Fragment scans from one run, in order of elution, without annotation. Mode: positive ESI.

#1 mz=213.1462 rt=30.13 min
107.0855 / 2.8; 167.0404 / 2.1; 171.0499 / 2.6; 195.1384 / 2.6; 213.1463 / 100.0

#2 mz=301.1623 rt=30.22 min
134.9592 / 5.3; 185.1075 / 5.9; 255.1581 / 7.1; 301.1626 / 100.0

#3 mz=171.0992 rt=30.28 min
55.0201 / 3.3; 89.0710 / 5.1; 95.0856 / 4.6; 98.9009 / 3.8; 125.0964 / 6.1; 153.0914 / 7.3; 171.0994 / 100.0

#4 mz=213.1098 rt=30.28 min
73.9071 / 5.2; 80.0247 / 4.3; 82.0010 / 4.5; 135.0810 / 4.0; 213.1100 / 100.0

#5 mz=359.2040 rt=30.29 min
89.0093 / 7.2; 135.9579 / 8.3; 146.8394 / 7.4; 220.2781 / 10.6; 237.0712 / 9.2; 287.1466 / 8.8; 313.1979 / 14.9; 359.2042 / 100.0

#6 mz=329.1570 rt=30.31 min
64.9485 / 20.7; 74.9952 / 20.2; 98.9843 / 100.0; 127.1144 / 18.5; 161.1602 / 21.2; 167.8788 / 21.6; 174.9925 / 20.8; 229.1050 / 66.5; 329.1574 / 84.0

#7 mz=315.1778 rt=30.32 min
184.0042 / 2.1; 202.8134 / 2.4; 315.1781 / 100.0

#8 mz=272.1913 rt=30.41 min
62.9660 / 6.1; 81.9080 / 6.1; 216.0164 / 5.6; 217.0059 / 26.8; 272.1915 / 100.0

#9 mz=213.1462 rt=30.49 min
82.9029 / 2.9; 92.0569 / 2.8; 197.0925 / 3.0; 213.1463 / 100.0

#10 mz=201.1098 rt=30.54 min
62.9423 / 3.2; 77.9068 / 3.4; 81.0703 / 4.6; 123.0806 / 5.2; 123.1169 / 12.1; 141.1280 / 5.4; 183.2176 / 3.4; 201.1104 / 100.0

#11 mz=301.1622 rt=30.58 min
89.8716 / 5.4; 255.1568 / 6.5; 301.1619 / 100.0

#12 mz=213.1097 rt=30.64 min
85.0896 / 6.7; 145.1015 / 7.3; 146.1227 / 7.2; 149.9297 / 8.0; 157.9317 / 9.3; 176.8470 / 7.3; 195.0781 / 7.5; 213.1099 / 100.0

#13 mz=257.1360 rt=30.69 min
51.9076 / 4.9; 95.0857 / 5.3; 100.8608 / 5.2; 124.0500 / 5.1; 257.1360 / 100.0

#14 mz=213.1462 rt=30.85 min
83.9138 / 3.5; 117.9080 / 3.9; 119.0854 / 3.7; 150.0959 / 3.9; 213.1464 / 100.0

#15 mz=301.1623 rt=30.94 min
252.1128 / 7.3; 301.1623 / 100.0

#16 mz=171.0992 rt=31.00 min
57.0700 / 4.2; 59.0695 / 4.9; 60.9847 / 3.9; 74.0529 / 4.7; 81.0093 / 4.7; 107.0857 / 7.1; 111.0806 / 7.3; 125.0960 / 5.3; 135.0806 / 5.6; 135.1165 / 5.1; 142.1527 / 5.1; 153.1279 / 5.1; 171.0992 / 100.0

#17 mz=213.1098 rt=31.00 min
53.4377 / 4.3; 54.3073 / 3.9; 57.3068 / 4.9; 79.5814 / 4.7; 80.5032 / 4.6; 85.1497 / 4.3; 93.7369 / 4.9; 112.2216 / 5.5; 133.1632 / 5.7; 179.6894 / 5.0; 213.1099 / 100.0

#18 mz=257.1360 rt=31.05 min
62.9726 / 4.2; 99.0319 / 4.0; 109.0647 / 5.0; 132.8267 / 4.5; 137.1252 / 4.6; 198.9862 / 5.4; 209.9048 / 4.4; 257.1363 / 100.0

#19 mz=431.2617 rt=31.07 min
66.9922 / 5.4; 67.0958 / 5.9; 80.9663 / 6.4; 91.9621 / 6.2; 97.0723 / 5.5; 116.0359 / 6.0; 124.1126 / 7.1; 219.8415 / 8.1; 237.9118 / 5.9; 431.2618 / 100.0

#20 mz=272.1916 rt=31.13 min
50.0589 / 5.9; 60.9098 / 5.3; 72.0620 / 6.8; 72.9381 / 6.2; 114.9069 / 6.5; 117.1042 / 6.6; 140.9589 / 6.4; 198.7719 / 6.8; 209.2417 / 7.1; 217.2459 / 8.8; 219.9040 / 13.4; 272.1918 / 100.0

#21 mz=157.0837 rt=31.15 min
55.0546 / 6.0; 69.0699 / 20.4; 70.0474 / 6.0; 72.0732 / 6.1; 75.0096 / 6.3; 79.9166 / 6.2; 97.0649 / 14.2; 97.1012 / 9.4; 114.8986 / 6.1; 121.1013 / 10.5; 154.1219 / 6.3; 157.0838 / 100.0

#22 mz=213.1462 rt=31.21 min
149.9020 / 4.6; 156.0572 / 3.8; 159.1103 / 4.0; 213.1464 / 100.0

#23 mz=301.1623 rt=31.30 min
162.0979 / 5.4; 217.0148 / 19.9; 282.8564 / 5.0; 301.1626 / 100.0

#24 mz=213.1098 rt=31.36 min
53.6000 / 4.5; 54.2424 / 4.2; 55.5532 / 4.2; 66.8390 / 5.1; 75.2399 / 4.8; 79.5838 / 4.9; 84.4339 / 5.8; 88.4982 / 4.8; 89.4851 / 4.4; 108.5420 / 5.3; 133.4319 / 5.9; 150.4980 / 5.1; 213.1101 / 100.0

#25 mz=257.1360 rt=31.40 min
75.9223 / 3.6; 104.0283 / 3.9; 186.8734 / 4.6; 257.1364 / 100.0

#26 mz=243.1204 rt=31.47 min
59.4091 / 6.3; 73.3727 / 5.4; 82.1311 / 6.8; 98.5180 / 5.6; 101.2141 / 5.0; 101.8616 / 4.9; 108.6375 / 4.8; 131.5158 / 5.5; 167.6226 / 5.1; 219.5600 / 13.1; 243.1209 / 100.0

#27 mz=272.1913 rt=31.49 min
79.9755 / 5.5; 82.1044 / 6.1; 96.8653 / 6.8; 158.8487 / 6.2; 159.0118 / 7.3; 216.2380 / 6.9; 220.0502 / 10.0; 220.0604 / 9.5; 272.1913 / 100.0

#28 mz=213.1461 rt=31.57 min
56.9959 / 2.4; 58.3531 / 2.6; 61.2249 / 2.3; 69.1450 / 2.4; 75.2487 / 2.5; 75.6942 / 2.9; 82.4533 / 2.5; 84.5714 / 3.2; 99.4016 / 2.7; 105.1475 / 2.7; 213.1463 / 100.0

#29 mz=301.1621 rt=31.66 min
68.0871 / 4.7; 122.0123 / 5.0; 135.8242 / 5.2; 150.8264 / 5.7; 179.2170 / 5.6; 301.1619 / 100.0

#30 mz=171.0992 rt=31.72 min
60.0661 / 4.1; 69.0699 / 4.9; 111.0442 / 5.8; 125.0963 / 5.9; 130.0535 / 4.2; 133.8675 / 4.1; 135.9084 / 6.0; 149.9975 / 4.3; 171.0992 / 100.0

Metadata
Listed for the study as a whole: Synechococcus, environmental samples
Instrument: Q Exactive HF
Study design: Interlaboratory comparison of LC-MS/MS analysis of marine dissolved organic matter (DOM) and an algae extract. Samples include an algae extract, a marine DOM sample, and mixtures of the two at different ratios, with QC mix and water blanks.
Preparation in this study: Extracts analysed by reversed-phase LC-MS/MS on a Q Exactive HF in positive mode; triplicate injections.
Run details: material: marine dissolved organic matter; method: positive mode LC-MS/MS, Q Exactive HF
Dataset: DOM Interlab-LCMS 2021 - Lab24
Keywords: InterLab Study, DOM
